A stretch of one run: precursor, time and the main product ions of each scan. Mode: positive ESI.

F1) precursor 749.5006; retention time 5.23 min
mz[89.0536] = 1; mz[133.0811] = 1; mz[144.0750] = 1; mz[177.1114] = 1; mz[309.2788] = 1; mz[745.5101] = 1; mz[746.4888] = 1; mz[747.4852] = 2; mz[747.8134] = 3; mz[749.5010] = 100

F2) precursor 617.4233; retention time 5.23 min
mz[540.0023] = 1; mz[615.4334] = 2; mz[617.4230] = 100

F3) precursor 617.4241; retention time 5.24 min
mz[540.0110] = 1; mz[615.4288] = 1; mz[617.4235] = 100

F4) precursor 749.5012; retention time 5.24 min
mz[89.0554] = 1; mz[133.0825] = 2; mz[166.0871] = 1; mz[177.1084] = 1; mz[188.0985] = 1; mz[309.2775] = 1; mz[746.5090] = 1; mz[747.4913] = 6; mz[747.8084] = 2; mz[749.5012] = 100

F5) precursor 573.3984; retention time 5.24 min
mz[221.1370] = 1; mz[333.2887] = 1; mz[403.2324] = 1; mz[571.3662] = 1; mz[571.4155] = 2; mz[573.3975] = 100

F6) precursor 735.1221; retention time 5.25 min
mz[89.0527] = 6; mz[133.0824] = 9; mz[177.1095] = 8; mz[221.1407] = 4; mz[731.4897] = 74; mz[731.9714] = 7; mz[732.4924] = 55; mz[733.1304] = 14; mz[733.4866] = 26; mz[735.1205] = 100

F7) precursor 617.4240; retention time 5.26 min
mz[309.2768] = 1; mz[540.0032] = 1; mz[617.4239] = 100

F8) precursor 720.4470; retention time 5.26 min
mz[89.0533] = 5; mz[133.0807] = 8; mz[144.0718] = 6; mz[166.0887] = 6; mz[177.1102] = 6; mz[188.1014] = 7; mz[210.1134] = 4; mz[718.4551] = 9; mz[718.7923] = 15; mz[720.4435] = 100

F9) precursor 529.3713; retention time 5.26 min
mz[89.0529] = 1; mz[115.0680] = 1; mz[124.0745] = 1; mz[133.0827] = 1; mz[177.1162] = 1; mz[359.2091] = 1; mz[527.3056] = 1; mz[527.3268] = 1; mz[527.3953] = 2; mz[529.3710] = 100

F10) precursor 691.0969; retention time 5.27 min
mz[89.0538] = 7; mz[133.0815] = 8; mz[177.1095] = 6; mz[188.1005] = 3; mz[221.1357] = 5; mz[687.4660] = 64; mz[688.4680] = 46; mz[689.1091] = 10; mz[689.4592] = 18; mz[691.0947] = 100

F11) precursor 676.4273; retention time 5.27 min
mz[89.0534] = 4; mz[133.0822] = 7; mz[144.0740] = 4; mz[166.0874] = 6; mz[177.1098] = 7; mz[188.1022] = 3; mz[221.1352] = 4; mz[674.4327] = 10; mz[674.7664] = 8; mz[676.4195] = 100

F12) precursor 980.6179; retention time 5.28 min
mz[89.0534] = 1; mz[133.0826] = 3; mz[177.1098] = 2; mz[221.1378] = 1; mz[947.6100] = 2; mz[948.1133] = 1; mz[948.6187] = 1; mz[978.1395] = 16; mz[978.6394] = 16; mz[980.6176] = 100

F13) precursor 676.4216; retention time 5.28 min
mz[89.0536] = 5; mz[133.0819] = 9; mz[166.0872] = 4; mz[177.1107] = 7; mz[188.1004] = 6; mz[232.1279] = 4; mz[254.1399] = 5; mz[674.4280] = 10; mz[674.7662] = 8; mz[676.4191] = 100

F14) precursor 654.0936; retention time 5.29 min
mz[89.0536] = 68; mz[124.0763] = 23; mz[133.0822] = 100; mz[144.0740] = 22; mz[155.0951] = 26; mz[166.0876] = 27; mz[177.1089] = 72; mz[188.1007] = 25; mz[210.1146] = 22; mz[221.1364] = 41

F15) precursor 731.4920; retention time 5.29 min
mz[728.4685] = 1; mz[729.3714] = 1; mz[729.4391] = 1; mz[731.4924] = 100

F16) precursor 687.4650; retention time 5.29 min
mz[89.0533] = 3; mz[133.0820] = 4; mz[144.0723] = 1; mz[146.0902] = 1; mz[177.1086] = 3; mz[188.0998] = 2; mz[221.1346] = 2; mz[265.1621] = 1; mz[685.4885] = 1; mz[687.4656] = 100

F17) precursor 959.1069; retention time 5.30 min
mz[133.0813] = 3; mz[177.1096] = 2; mz[188.1006] = 2; mz[925.6028] = 3; mz[926.1045] = 5; mz[926.6068] = 3; mz[956.1234] = 10; mz[956.6291] = 11; mz[957.1296] = 7; mz[959.1067] = 100

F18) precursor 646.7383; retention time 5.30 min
mz[89.0534] = 9; mz[133.0818] = 12; mz[144.0733] = 5; mz[166.0872] = 8; mz[177.1102] = 9; mz[188.1012] = 6; mz[643.4394] = 65; mz[644.4426] = 36; mz[645.0815] = 8; mz[646.7336] = 100

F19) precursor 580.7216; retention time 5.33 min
mz[89.0540] = 75; mz[124.0767] = 22; mz[133.0822] = 100; mz[146.0897] = 20; mz[155.0950] = 28; mz[177.1095] = 75; mz[199.1241] = 30; mz[221.1373] = 32; mz[262.9945] = 55; mz[449.1935] = 25

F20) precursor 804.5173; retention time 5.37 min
mz[89.0543] = 4; mz[133.0819] = 6; mz[177.1098] = 4; mz[221.1365] = 3; mz[771.5093] = 7; mz[772.0114] = 6; mz[772.5126] = 3; mz[802.0358] = 10; mz[802.5375] = 9; mz[804.5135] = 100

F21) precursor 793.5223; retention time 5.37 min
mz[89.0542] = 59; mz[133.0820] = 100; mz[166.0869] = 23; mz[177.1099] = 69; mz[188.1010] = 28; mz[221.1369] = 34; mz[232.1279] = 27; mz[790.4863] = 32; mz[790.9914] = 26; mz[793.5240] = 80

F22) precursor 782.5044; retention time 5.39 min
mz[89.0537] = 5; mz[133.0819] = 9; mz[177.1095] = 6; mz[221.1368] = 4; mz[749.4965] = 6; mz[749.9979] = 8; mz[750.5001] = 3; mz[780.0227] = 8; mz[780.5233] = 7; mz[782.5006] = 100

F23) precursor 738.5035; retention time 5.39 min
mz[89.0539] = 53; mz[133.0818] = 100; mz[155.0961] = 23; mz[177.1094] = 86; mz[199.1230] = 28; mz[221.1372] = 55; mz[243.1512] = 30; mz[265.1638] = 25; mz[735.9953] = 27; mz[736.4960] = 20

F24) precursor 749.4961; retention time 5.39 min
mz[89.0538] = 70; mz[133.0819] = 100; mz[166.0869] = 40; mz[177.1098] = 71; mz[188.1010] = 35; mz[210.1141] = 28; mz[221.1372] = 38; mz[232.1290] = 30; mz[254.1415] = 29; mz[749.4955] = 83

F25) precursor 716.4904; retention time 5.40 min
mz[89.0538] = 59; mz[133.0823] = 100; mz[155.0965] = 24; mz[177.1099] = 88; mz[199.1234] = 40; mz[221.1371] = 68; mz[243.1505] = 44; mz[265.1640] = 38; mz[313.3100] = 20; mz[713.9833] = 23

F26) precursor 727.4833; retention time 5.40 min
mz[89.0537] = 83; mz[133.0817] = 100; mz[144.0731] = 32; mz[166.0875] = 47; mz[177.1093] = 77; mz[188.1006] = 43; mz[232.1291] = 35; mz[254.1411] = 29; mz[276.1550] = 35; mz[727.4835] = 80

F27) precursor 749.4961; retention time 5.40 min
mz[89.0536] = 68; mz[133.0816] = 100; mz[144.0737] = 23; mz[166.0877] = 30; mz[177.1099] = 73; mz[188.1009] = 28; mz[221.1360] = 41; mz[254.1410] = 24; mz[313.3099] = 23; mz[749.4965] = 55

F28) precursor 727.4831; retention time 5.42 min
mz[89.0536] = 68; mz[133.0818] = 100; mz[166.0863] = 37; mz[177.1092] = 80; mz[188.1013] = 36; mz[210.1146] = 27; mz[221.1367] = 39; mz[254.1413] = 30; mz[313.3099] = 26; mz[727.4848] = 59

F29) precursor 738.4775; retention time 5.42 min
mz[89.0541] = 8; mz[133.0822] = 11; mz[177.1102] = 10; mz[221.1367] = 4; mz[705.4702] = 7; mz[705.9736] = 10; mz[735.5236] = 7; mz[735.9953] = 7; mz[736.5037] = 5; mz[738.4744] = 100

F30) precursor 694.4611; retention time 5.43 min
mz[89.0537] = 64; mz[133.0818] = 100; mz[177.1099] = 80; mz[221.1367] = 48; mz[243.1510] = 29; mz[661.4435] = 30; mz[661.9456] = 27; mz[691.4984] = 29; mz[691.9698] = 43; mz[692.4774] = 32

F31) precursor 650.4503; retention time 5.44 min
mz[89.0539] = 63; mz[133.0818] = 100; mz[155.0959] = 35; mz[177.1098] = 100; mz[199.1236] = 49; mz[221.1370] = 67; mz[243.1508] = 39; mz[265.1633] = 34; mz[313.3091] = 16; mz[647.9443] = 19

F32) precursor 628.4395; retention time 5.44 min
mz[89.0537] = 61; mz[124.0764] = 18; mz[133.0819] = 100; mz[146.0906] = 13; mz[155.0962] = 29; mz[177.1097] = 79; mz[199.1237] = 34; mz[221.1371] = 39; mz[243.1505] = 22; mz[265.1633] = 19

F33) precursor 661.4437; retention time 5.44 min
mz[89.0538] = 72; mz[133.0823] = 100; mz[144.0737] = 30; mz[166.0877] = 33; mz[177.1095] = 69; mz[188.1010] = 42; mz[210.1143] = 33; mz[232.1283] = 37; mz[254.1416] = 31; mz[661.4432] = 52

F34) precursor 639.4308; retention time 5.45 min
mz[89.0537] = 77; mz[133.0820] = 100; mz[144.0735] = 45; mz[166.0874] = 43; mz[177.1097] = 72; mz[188.1002] = 57; mz[210.1139] = 48; mz[232.1280] = 44; mz[254.1418] = 38; mz[639.4294] = 56

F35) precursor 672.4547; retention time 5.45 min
mz[89.0537] = 59; mz[133.0816] = 100; mz[155.0956] = 26; mz[177.1100] = 84; mz[199.1238] = 29; mz[221.1371] = 47; mz[639.4306] = 32; mz[639.9309] = 28; mz[669.9575] = 30; mz[670.4550] = 26

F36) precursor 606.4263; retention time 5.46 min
mz[89.0536] = 68; mz[124.0763] = 18; mz[133.0819] = 100; mz[155.0962] = 37; mz[177.1097] = 92; mz[199.1239] = 40; mz[221.1370] = 46; mz[243.1503] = 23; mz[265.1638] = 22; mz[603.4446] = 19

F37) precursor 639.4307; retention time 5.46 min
mz[89.0537] = 76; mz[133.0820] = 100; mz[144.0738] = 31; mz[166.0873] = 35; mz[177.1098] = 66; mz[188.1012] = 41; mz[210.1152] = 29; mz[221.1359] = 30; mz[232.1277] = 30; mz[639.4312] = 37

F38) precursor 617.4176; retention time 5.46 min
mz[89.0539] = 83; mz[133.0816] = 100; mz[144.0735] = 43; mz[166.0875] = 56; mz[177.1097] = 67; mz[188.1010] = 52; mz[210.1148] = 46; mz[232.1285] = 45; mz[254.1418] = 38; mz[617.4174] = 55

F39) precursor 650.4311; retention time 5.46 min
mz[89.0537] = 8; mz[133.0820] = 13; mz[177.1099] = 10; mz[221.1369] = 6; mz[617.4173] = 5; mz[617.9195] = 4; mz[647.4710] = 6; mz[647.9419] = 4; mz[648.4581] = 4; mz[650.4216] = 100

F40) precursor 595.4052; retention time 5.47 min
mz[89.0539] = 85; mz[133.0821] = 100; mz[144.0738] = 41; mz[166.0877] = 67; mz[177.1097] = 58; mz[188.1012] = 75; mz[210.1151] = 58; mz[232.1284] = 50; mz[254.1414] = 49; mz[595.4055] = 64

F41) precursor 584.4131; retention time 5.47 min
mz[89.0538] = 67; mz[102.0624] = 11; mz[124.0764] = 18; mz[133.0821] = 100; mz[155.0963] = 31; mz[177.1097] = 81; mz[199.1237] = 31; mz[221.1370] = 44; mz[243.1510] = 20; mz[265.1643] = 14

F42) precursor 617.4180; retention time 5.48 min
mz[89.0539] = 76; mz[133.0820] = 100; mz[144.0733] = 33; mz[166.0882] = 42; mz[177.1097] = 65; mz[188.1015] = 40; mz[210.1150] = 34; mz[221.1363] = 37; mz[232.1287] = 30; mz[617.4172] = 40

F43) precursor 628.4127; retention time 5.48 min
mz[89.0537] = 9; mz[133.0817] = 11; mz[166.0876] = 3; mz[177.1100] = 10; mz[199.1231] = 3; mz[221.1373] = 5; mz[595.4043] = 6; mz[595.9066] = 4; mz[625.9304] = 3; mz[628.4093] = 100

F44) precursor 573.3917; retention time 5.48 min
mz[89.0539] = 100; mz[133.0821] = 92; mz[144.0734] = 51; mz[166.0871] = 79; mz[177.1091] = 60; mz[188.1009] = 79; mz[210.1148] = 69; mz[232.1286] = 53; mz[254.1419] = 49; mz[573.3921] = 60

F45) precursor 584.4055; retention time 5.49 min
mz[89.0539] = 67; mz[124.0764] = 16; mz[133.0822] = 100; mz[155.0963] = 29; mz[177.1098] = 85; mz[199.1239] = 31; mz[221.1374] = 41; mz[243.1513] = 19; mz[265.1645] = 13; mz[581.9028] = 14

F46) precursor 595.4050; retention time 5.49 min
mz[89.0541] = 88; mz[133.0819] = 100; mz[144.0733] = 44; mz[166.0878] = 46; mz[177.1102] = 75; mz[188.1014] = 50; mz[210.1147] = 42; mz[221.1371] = 29; mz[232.1284] = 33; mz[595.4040] = 33

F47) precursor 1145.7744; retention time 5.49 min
mz[1081.7704] = 1; mz[1141.8213] = 2; mz[1142.8220] = 1; mz[1145.7745] = 100

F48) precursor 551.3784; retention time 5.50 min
mz[89.0536] = 100; mz[133.0814] = 97; mz[144.0733] = 46; mz[166.0874] = 65; mz[177.1097] = 55; mz[188.1012] = 65; mz[210.1152] = 54; mz[232.1281] = 47; mz[254.1418] = 35; mz[439.2526] = 42

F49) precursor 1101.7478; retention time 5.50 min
mz[1037.7421] = 1; mz[1097.7939] = 2; mz[1098.7994] = 1; mz[1101.7478] = 100

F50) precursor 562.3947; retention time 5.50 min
mz[89.0539] = 76; mz[124.0769] = 17; mz[133.0816] = 100; mz[146.0895] = 13; mz[155.0956] = 30; mz[177.1101] = 71; mz[199.1233] = 26; mz[221.1372] = 38; mz[265.1640] = 13; mz[559.4187] = 16

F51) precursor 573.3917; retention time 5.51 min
mz[89.0538] = 100; mz[133.0819] = 100; mz[144.0733] = 34; mz[166.0868] = 47; mz[177.1097] = 62; mz[188.1004] = 57; mz[210.1153] = 37; mz[232.1280] = 41; mz[570.4061] = 86; mz[573.3946] = 34

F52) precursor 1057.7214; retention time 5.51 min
mz[1053.7695] = 2; mz[1054.7721] = 1; mz[1057.7218] = 100

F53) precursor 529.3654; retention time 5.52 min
mz[89.0536] = 100; mz[133.0816] = 92; mz[144.0737] = 54; mz[166.0872] = 69; mz[177.1096] = 63; mz[188.1011] = 67; mz[210.1149] = 45; mz[232.1287] = 38; mz[417.2400] = 31; mz[526.3793] = 50

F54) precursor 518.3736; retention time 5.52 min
mz[89.0538] = 69; mz[102.0625] = 12; mz[124.0765] = 20; mz[133.0819] = 100; mz[155.0962] = 32; mz[177.1094] = 67; mz[199.1236] = 22; mz[221.1365] = 31; mz[243.1494] = 10; mz[515.3920] = 15

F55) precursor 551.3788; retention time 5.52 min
mz[89.0536] = 100; mz[133.0818] = 92; mz[144.0733] = 36; mz[166.0882] = 56; mz[177.1102] = 61; mz[188.1019] = 57; mz[210.1145] = 33; mz[221.1363] = 32; mz[232.1299] = 33; mz[439.2512] = 23

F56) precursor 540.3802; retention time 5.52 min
mz[85.0944] = 10; mz[89.0538] = 64; mz[102.0617] = 12; mz[124.0765] = 15; mz[133.0818] = 100; mz[155.0963] = 28; mz[177.1102] = 66; mz[199.1235] = 29; mz[221.1375] = 32; mz[243.1499] = 15

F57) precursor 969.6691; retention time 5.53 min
mz[965.7196] = 2; mz[966.7206] = 1; mz[969.6697] = 100

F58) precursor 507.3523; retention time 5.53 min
mz[89.0537] = 100; mz[133.0817] = 82; mz[144.0732] = 45; mz[166.0871] = 65; mz[177.1094] = 58; mz[188.1010] = 49; mz[210.1151] = 42; mz[232.1282] = 30; mz[254.1401] = 27; mz[395.2252] = 35

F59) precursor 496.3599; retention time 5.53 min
mz[80.0482] = 11; mz[89.0537] = 75; mz[102.0623] = 14; mz[124.0762] = 22; mz[133.0817] = 100; mz[146.0902] = 13; mz[155.0958] = 32; mz[177.1099] = 78; mz[199.1228] = 23; mz[221.1375] = 27

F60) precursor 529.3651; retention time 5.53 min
mz[89.0539] = 98; mz[133.0818] = 100; mz[144.0736] = 45; mz[166.0876] = 47; mz[177.1086] = 59; mz[188.1011] = 38; mz[210.1135] = 36; mz[221.1375] = 35; mz[232.1279] = 32; mz[526.3805] = 73

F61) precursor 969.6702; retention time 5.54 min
mz[965.7185] = 3; mz[966.7202] = 1; mz[969.6705] = 100

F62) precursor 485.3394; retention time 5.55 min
mz[89.0540] = 100; mz[133.0818] = 85; mz[144.0733] = 57; mz[166.0866] = 68; mz[177.1104] = 48; mz[188.0998] = 51; mz[210.1140] = 45; mz[232.1272] = 38; mz[373.2136] = 37; mz[483.3771] = 36

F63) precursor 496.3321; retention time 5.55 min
mz[89.0535] = 10; mz[102.0632] = 2; mz[124.0773] = 2; mz[133.0820] = 11; mz[146.0905] = 2; mz[155.0959] = 4; mz[177.1103] = 8; mz[199.1219] = 2; mz[221.1373] = 3; mz[496.3297] = 100

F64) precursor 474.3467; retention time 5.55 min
mz[80.0478] = 15; mz[89.0536] = 75; mz[102.0631] = 17; mz[124.0765] = 21; mz[133.0822] = 100; mz[146.0900] = 17; mz[155.0954] = 34; mz[177.1097] = 69; mz[199.1241] = 25; mz[221.1376] = 23

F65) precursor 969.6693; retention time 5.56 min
mz[133.0817] = 1; mz[905.6687] = 1; mz[965.7147] = 2; mz[966.7194] = 1; mz[969.6696] = 100

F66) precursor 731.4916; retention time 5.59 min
mz[89.0534] = 2; mz[117.0861] = 1; mz[133.0819] = 3; mz[177.1094] = 3; mz[221.1363] = 1; mz[728.5608] = 1; mz[729.4540] = 9; mz[729.7879] = 12; mz[729.9686] = 1; mz[731.4910] = 100

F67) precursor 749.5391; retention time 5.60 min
mz[749.5395] = 100

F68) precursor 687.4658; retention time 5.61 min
mz[89.0531] = 3; mz[124.0749] = 1; mz[133.0824] = 4; mz[144.0733] = 1; mz[166.0870] = 1; mz[177.1115] = 2; mz[221.1345] = 1; mz[685.4348] = 5; mz[685.7639] = 4; mz[687.4663] = 100

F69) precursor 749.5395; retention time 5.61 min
mz[746.5905] = 1; mz[749.5390] = 100

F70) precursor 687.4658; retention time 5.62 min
mz[89.0535] = 9; mz[133.0816] = 11; mz[144.0721] = 2; mz[166.0877] = 2; mz[177.1097] = 6; mz[221.1370] = 4; mz[684.5352] = 5; mz[685.4273] = 36; mz[685.7632] = 36; mz[687.4658] = 100

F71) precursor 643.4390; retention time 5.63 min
mz[89.0537] = 12; mz[117.0858] = 4; mz[133.0816] = 14; mz[166.0867] = 4; mz[177.1097] = 8; mz[221.1362] = 4; mz[640.5086] = 7; mz[641.4105] = 7; mz[641.7379] = 4; mz[643.4395] = 100

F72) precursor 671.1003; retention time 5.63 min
mz[89.0532] = 61; mz[133.0816] = 100; mz[144.0744] = 40; mz[166.0869] = 29; mz[177.1095] = 81; mz[188.1003] = 38; mz[210.1163] = 31; mz[221.1396] = 36; mz[669.1019] = 36; mz[669.4367] = 34

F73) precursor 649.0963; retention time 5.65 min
mz[89.0540] = 64; mz[117.0865] = 31; mz[133.0821] = 100; mz[146.0906] = 19; mz[155.0961] = 27; mz[175.1306] = 22; mz[177.1097] = 78; mz[188.1009] = 23; mz[199.1229] = 25; mz[221.1374] = 51

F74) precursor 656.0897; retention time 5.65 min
mz[89.0542] = 73; mz[117.0872] = 23; mz[133.0817] = 100; mz[144.0721] = 23; mz[166.0878] = 28; mz[177.1095] = 87; mz[188.1013] = 23; mz[210.1154] = 23; mz[221.1365] = 37; mz[595.4808] = 38

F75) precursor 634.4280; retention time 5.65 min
mz[89.0538] = 74; mz[102.0619] = 20; mz[124.0766] = 29; mz[133.0821] = 100; mz[146.0906] = 19; mz[155.0964] = 32; mz[168.1038] = 17; mz[177.1102] = 94; mz[199.1237] = 28; mz[221.1365] = 41

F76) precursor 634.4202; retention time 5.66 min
mz[89.0538] = 69; mz[124.0772] = 24; mz[133.0823] = 100; mz[144.0740] = 20; mz[155.0960] = 24; mz[166.0884] = 25; mz[177.1092] = 75; mz[188.1010] = 27; mz[199.1238] = 22; mz[221.1367] = 37

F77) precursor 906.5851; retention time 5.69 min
mz[89.0540] = 5; mz[133.0820] = 9; mz[177.1098] = 7; mz[221.1364] = 3; mz[873.5770] = 14; mz[874.0782] = 14; mz[874.5813] = 7; mz[904.1025] = 9; mz[904.6049] = 9; mz[906.5817] = 100

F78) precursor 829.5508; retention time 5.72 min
mz[89.0536] = 60; mz[133.0818] = 100; mz[144.0732] = 25; mz[166.0878] = 28; mz[177.1095] = 89; mz[188.1011] = 30; mz[210.1147] = 26; mz[221.1369] = 35; mz[232.1277] = 26; mz[829.5504] = 84

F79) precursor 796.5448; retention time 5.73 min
mz[89.0537] = 56; mz[133.0823] = 100; mz[177.1097] = 86; mz[199.1238] = 28; mz[221.1376] = 61; mz[243.1505] = 40; mz[265.1643] = 42; mz[341.3418] = 22; mz[794.0380] = 27; mz[794.5421] = 30

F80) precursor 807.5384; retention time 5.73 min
mz[89.0539] = 68; mz[133.0821] = 100; mz[144.0732] = 25; mz[166.0878] = 41; mz[177.1096] = 84; mz[188.1011] = 32; mz[221.1370] = 36; mz[232.1283] = 25; mz[774.5338] = 27; mz[807.5382] = 98

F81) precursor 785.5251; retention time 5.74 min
mz[89.0538] = 58; mz[133.0820] = 91; mz[166.0872] = 35; mz[177.1096] = 67; mz[188.1012] = 31; mz[210.1144] = 32; mz[221.1365] = 28; mz[232.1284] = 30; mz[254.1417] = 29; mz[785.5253] = 100

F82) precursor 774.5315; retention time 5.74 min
mz[89.0538] = 56; mz[133.0818] = 100; mz[177.1098] = 93; mz[199.1235] = 35; mz[221.1370] = 74; mz[243.1504] = 47; mz[265.1635] = 49; mz[341.3408] = 24; mz[772.0245] = 28; mz[772.5273] = 24

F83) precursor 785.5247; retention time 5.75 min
mz[89.0539] = 60; mz[133.0818] = 100; mz[144.0732] = 23; mz[166.0880] = 29; mz[177.1097] = 77; mz[188.1012] = 29; mz[210.1148] = 26; mz[221.1371] = 38; mz[753.0210] = 25; mz[785.5238] = 79

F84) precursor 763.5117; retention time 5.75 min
mz[89.0535] = 64; mz[133.0817] = 96; mz[166.0870] = 37; mz[177.1096] = 73; mz[188.1011] = 36; mz[210.1143] = 32; mz[221.1362] = 32; mz[232.1278] = 31; mz[254.1415] = 33; mz[763.5111] = 100

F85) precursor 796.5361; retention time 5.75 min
mz[89.0538] = 62; mz[133.0820] = 100; mz[177.1095] = 86; mz[221.1371] = 47; mz[265.1645] = 26; mz[763.5109] = 64; mz[764.0140] = 82; mz[764.5150] = 37; mz[794.0381] = 46; mz[794.5393] = 37

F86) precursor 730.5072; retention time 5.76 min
mz[89.0537] = 61; mz[124.0764] = 15; mz[133.0818] = 100; mz[155.0960] = 26; mz[177.1096] = 81; mz[199.1232] = 33; mz[221.1371] = 54; mz[243.1505] = 32; mz[265.1640] = 31; mz[341.3401] = 13

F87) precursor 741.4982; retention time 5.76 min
mz[89.0537] = 74; mz[133.0819] = 100; mz[144.0735] = 36; mz[166.0871] = 42; mz[177.1096] = 78; mz[188.1005] = 41; mz[210.1146] = 30; mz[221.1373] = 35; mz[232.1280] = 30; mz[741.4979] = 77

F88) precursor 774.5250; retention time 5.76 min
mz[89.0540] = 64; mz[133.0817] = 100; mz[177.1096] = 78; mz[221.1371] = 45; mz[243.1510] = 25; mz[741.4977] = 52; mz[741.9993] = 66; mz[742.5035] = 26; mz[772.0231] = 30; mz[772.5244] = 29

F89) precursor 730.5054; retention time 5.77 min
mz[89.0537] = 62; mz[124.0762] = 16; mz[133.0818] = 100; mz[155.0961] = 22; mz[177.1096] = 84; mz[199.1234] = 27; mz[221.1369] = 55; mz[243.1504] = 29; mz[265.1638] = 25; mz[727.9995] = 16

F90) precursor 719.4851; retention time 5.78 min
mz[89.0538] = 69; mz[133.0819] = 100; mz[144.0732] = 29; mz[166.0876] = 43; mz[177.1099] = 67; mz[188.1012] = 38; mz[210.1147] = 33; mz[221.1369] = 31; mz[232.1285] = 31; mz[719.4854] = 74

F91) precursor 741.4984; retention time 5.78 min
mz[89.0540] = 68; mz[133.0820] = 100; mz[166.0872] = 24; mz[177.1095] = 77; mz[188.1008] = 26; mz[221.1362] = 34; mz[232.1280] = 23; mz[254.1418] = 21; mz[708.9948] = 24; mz[741.4996] = 52

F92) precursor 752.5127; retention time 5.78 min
mz[89.0537] = 51; mz[133.0820] = 100; mz[155.0964] = 20; mz[177.1098] = 78; mz[221.1367] = 41; mz[265.1645] = 25; mz[719.4858] = 45; mz[719.9862] = 55; mz[720.4913] = 22; mz[750.0125] = 23

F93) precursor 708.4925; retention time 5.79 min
mz[89.0536] = 60; mz[124.0763] = 17; mz[133.0816] = 100; mz[155.0959] = 28; mz[177.1097] = 87; mz[199.1235] = 35; mz[221.1369] = 55; mz[243.1510] = 28; mz[265.1632] = 32; mz[341.3417] = 16

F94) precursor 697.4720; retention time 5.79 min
mz[89.0539] = 79; mz[133.0819] = 100; mz[166.0871] = 43; mz[177.1094] = 75; mz[188.1007] = 40; mz[210.1149] = 37; mz[221.1368] = 32; mz[232.1281] = 36; mz[254.1416] = 33; mz[697.4723] = 77

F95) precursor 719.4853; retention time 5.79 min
mz[89.0538] = 71; mz[133.0817] = 100; mz[166.0876] = 28; mz[177.1094] = 83; mz[188.1007] = 24; mz[210.1138] = 21; mz[221.1366] = 39; mz[265.1630] = 22; mz[341.3411] = 23; mz[719.4846] = 52

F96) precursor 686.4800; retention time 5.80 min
mz[89.0538] = 64; mz[124.0768] = 18; mz[133.0820] = 100; mz[155.0963] = 32; mz[177.1098] = 83; mz[199.1237] = 32; mz[221.1371] = 50; mz[243.1511] = 29; mz[265.1642] = 23; mz[683.9725] = 15

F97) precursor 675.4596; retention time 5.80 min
mz[89.0540] = 75; mz[133.0819] = 100; mz[166.0874] = 42; mz[177.1097] = 70; mz[188.1012] = 45; mz[210.1145] = 36; mz[221.1373] = 32; mz[232.1283] = 38; mz[254.1418] = 33; mz[675.4599] = 69

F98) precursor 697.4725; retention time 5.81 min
mz[89.0537] = 64; mz[133.0819] = 100; mz[144.0741] = 21; mz[166.0868] = 28; mz[177.1096] = 71; mz[188.1006] = 26; mz[210.1153] = 21; mz[221.1372] = 36; mz[232.1281] = 21; mz[697.4729] = 47

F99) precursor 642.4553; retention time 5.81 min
mz[89.0537] = 59; mz[124.0766] = 15; mz[133.0821] = 100; mz[146.0907] = 11; mz[155.0961] = 29; mz[177.1099] = 79; mz[199.1234] = 36; mz[221.1371] = 42; mz[243.1505] = 25; mz[265.1645] = 18

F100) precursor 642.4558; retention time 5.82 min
mz[89.0539] = 63; mz[124.0763] = 14; mz[133.0821] = 100; mz[155.0959] = 34; mz[177.1098] = 96; mz[199.1239] = 44; mz[221.1371] = 62; mz[243.1508] = 34; mz[265.1643] = 28; mz[516.3151] = 13

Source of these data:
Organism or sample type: Homo sapiens
Mass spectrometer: maXis
Material: skin
Clinical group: healthy
Dataset: DrugMetabolism
Repository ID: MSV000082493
